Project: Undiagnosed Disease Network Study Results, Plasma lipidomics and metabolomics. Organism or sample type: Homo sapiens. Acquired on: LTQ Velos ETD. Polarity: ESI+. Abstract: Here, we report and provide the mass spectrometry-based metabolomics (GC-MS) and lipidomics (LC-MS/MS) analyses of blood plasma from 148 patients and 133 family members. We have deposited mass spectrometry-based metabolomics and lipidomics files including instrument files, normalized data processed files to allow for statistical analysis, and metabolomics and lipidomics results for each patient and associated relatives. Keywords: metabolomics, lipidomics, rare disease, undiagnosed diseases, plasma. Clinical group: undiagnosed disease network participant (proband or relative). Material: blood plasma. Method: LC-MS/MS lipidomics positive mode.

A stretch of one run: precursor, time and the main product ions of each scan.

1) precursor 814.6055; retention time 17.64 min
756.4774		100
629.5560		25
673.4932		15
628.5513		3

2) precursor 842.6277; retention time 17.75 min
804.4896		100
784.5627		96
805.5229		23
783.6120		21
629.5726		17
757.8900		16
502.3968		11
600.0833		9
756.5300		9
464.3654		8
824.6641		8
828.5859		7
630.6349		5
771.6741		5
825.6752		5
702.1276		5
336.1909		5
659.4513		4
815.8903		4
782.5511		4
806.4637		4
631.5130		4
755.5895		4
778.5914		4
827.4055		4
712.6443		4
680.6150		3
766.6016		3
744.6949		3

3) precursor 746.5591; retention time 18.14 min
184.0257		100
185.0231		31
622.4793		25
362.1992		15
186.0195		10
385.2079		7
728.4374		5
729.4979		5

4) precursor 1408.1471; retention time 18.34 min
704.5570		100
703.6243		86
887.6111		71
886.5996		52
705.5021		18
888.5896		14
703.0037		6
717.5189		4
686.5330		4
685.5269		3
718.5619		3

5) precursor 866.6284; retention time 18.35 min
808.5591		100
681.5675		26
807.5178		15
848.6254		11
828.6718		8
809.3692		3
769.4430		3
347.2131		3

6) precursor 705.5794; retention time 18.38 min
184.0139		100
185.0018		20
186.0192		11
689.5667		5
187.0733		4

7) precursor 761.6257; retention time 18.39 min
703.5752		100
743.6660		71
184.0295		64
634.1412		43
523.3087		30
503.3715		20
702.4388		18
478.4014		13
576.5156		12
463.0249		11
733.2082		10
622.4231		10
599.5358		9
578.4395		8
715.6558		8
579.6156		7
524.1130		7
637.7780		7
697.4579		7
502.6029		6
479.4789		6
661.6821		6
264.9910		6
551.3511		6
431.1207		5
744.5969		5
701.6205		5
609.9471		5
677.5283		5
600.7493		5
588.5229		4
526.2380		4
520.6246		4
716.8223		4
575.3021		4
430.2101		4

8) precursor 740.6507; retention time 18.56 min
183.9872		100
710.6725		30
184.9733		25
722.6539		14
185.9793		7

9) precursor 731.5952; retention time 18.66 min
184.0733		100
185.0770		25
186.0779		10

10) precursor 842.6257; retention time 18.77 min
784.5544		100
804.5257		58
657.5256		21
805.5830		15
783.4451		10
656.5766		3

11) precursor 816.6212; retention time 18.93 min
758.4899		100
631.5242		81
675.4360		73
184.0216		9
757.4113		6
688.0646		5

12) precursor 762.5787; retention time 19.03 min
184.0735		100
186.0778		47
185.0770		42
187.0814		10
124.9998		5

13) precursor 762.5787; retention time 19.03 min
184.0186		100
186.0375		61
185.0564		56
187.0574		11

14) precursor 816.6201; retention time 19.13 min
758.5187		100
631.5075		27
675.5374		11

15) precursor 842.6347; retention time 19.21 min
784.5276		100
657.5156		23
184.0333		13
783.4020		5
656.5545		3

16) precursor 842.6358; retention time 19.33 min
784.5697		100
783.4437		25
657.6514		13
659.6047		5
184.0427		4

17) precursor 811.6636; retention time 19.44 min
183.9973		100
753.5508		99
184.9559		23
186.0512		9

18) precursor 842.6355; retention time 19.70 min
784.4899		100
783.4799		16
657.4634		13
183.9971		6
782.5145		4

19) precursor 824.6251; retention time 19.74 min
765.5067		100
766.5036		73
764.5917		17
184.1259		10
767.2845		4
696.0784		3
789.4611		3
462.4173		3
641.5123		3

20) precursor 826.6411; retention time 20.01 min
768.5709		100
767.5565		69
792.5190		19
643.5562		18
464.3744		17
603.4713		15
462.3596		14
268.1171		10
560.1323		9
184.1379		9
641.4796		9
725.3677		8
766.3725		8
764.7127		8
791.5602		7
463.4843		7
790.6765		7
808.8030		7
765.5404		6
807.7473		6
812.0556		5
670.3665		5
585.4606		5
619.6284		5
514.1783		4
698.3608		4
809.5488		4
526.4123		4
599.5357		4
741.6348		4
794.4765		3
242.1409		3

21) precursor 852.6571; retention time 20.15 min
794.5013		100
793.4847		27
834.4905		25
792.5858		18
464.1826		9
669.5021		7
579.5741		7
696.5481		7
785.6898		6
795.5668		5
585.6966		5
790.4494		5
586.3606		4
727.5529		4
490.3456		4
809.2045		4
570.5199		4
705.7267		4
613.5952		4
302.0251		4
627.5281		3

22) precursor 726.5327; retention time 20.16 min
365.2018		100
364.1969		90
362.1987		35
366.1866		35
707.4893		29
708.4627		24
361.2032		22
363.2335		16
267.2101		4

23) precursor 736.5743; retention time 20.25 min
184.0735		100
185.0770		25
186.0777		10

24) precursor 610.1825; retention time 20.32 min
355.0702		100
221.0845		30
285.0098		23
281.0514		18
400.9845		14
149.0449		14
299.0619		14
415.0370		11
239.0952		10
266.9990		9
418.9953		4
147.0656		4
344.9765		4

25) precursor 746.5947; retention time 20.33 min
183.9772		100
703.3865		56
184.9688		22
185.9925		9
605.4460		8
623.4074		4
386.1327		4

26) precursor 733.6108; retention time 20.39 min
184.0732		100
185.0769		24
186.0776		11

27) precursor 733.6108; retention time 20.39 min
184.0782		100
185.0642		34
715.6346		16
186.0697		10

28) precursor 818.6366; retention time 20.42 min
760.5930		100
183.9865		16
759.4396		15
677.5201		11
633.6405		9

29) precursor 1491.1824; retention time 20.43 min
943.5182		100
760.4692		95
731.5088		60
774.5720		8
713.5546		3

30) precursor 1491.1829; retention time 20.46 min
944.5807		100
761.5571		89
945.5881		69
732.5677		58
762.5476		55
760.5178		50
943.6494		50
731.5907		35
733.5394		24
775.5800		8
774.6641		7
1434.0692		4
776.6083		4

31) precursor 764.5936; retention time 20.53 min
183.9765		100
185.9910		59
184.9940		53
187.0314		11
636.9297		10
478.3575		4
577.5046		3
735.4974		3
623.7545		3

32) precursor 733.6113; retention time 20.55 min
184.0734		100
185.0770		25
186.0780		11

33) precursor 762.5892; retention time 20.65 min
183.9979		100
184.9842		24
185.9522		10

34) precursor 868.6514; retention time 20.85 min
810.4884		100
683.5663		27
809.5280		13
811.1385		6
808.5315		4

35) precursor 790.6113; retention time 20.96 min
184.0735		100
185.0770		44
186.0778		43
187.0813		8
124.9999		4

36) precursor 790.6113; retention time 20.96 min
184.0342		100
185.0354		39
186.0360		35
187.0473		8

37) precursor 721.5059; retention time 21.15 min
184.0563		100
580.5294		27
597.5814		23
596.6566		15
185.0283		14
665.4825		10
721.5114		9
186.0161		8
625.6257		6
663.6472		6
281.1703		6
660.8665		6
703.4553		5
578.8108		4
402.4334		4
661.6129		4
479.6848		3
704.5466		3
575.8076		3

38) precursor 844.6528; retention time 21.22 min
786.6758		100
785.5887		63
659.5743		38
184.0675		8
502.3568		7
801.4584		3

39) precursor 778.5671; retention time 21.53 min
390.2359		100
393.2338		68
392.2432		54
389.2767		43
760.4988		26
386.2440		26
394.2210		25
385.2291		16
387.2285		11
759.5233		9
637.4870		5

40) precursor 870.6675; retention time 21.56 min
812.5957		100
811.7106		17
685.6523		8
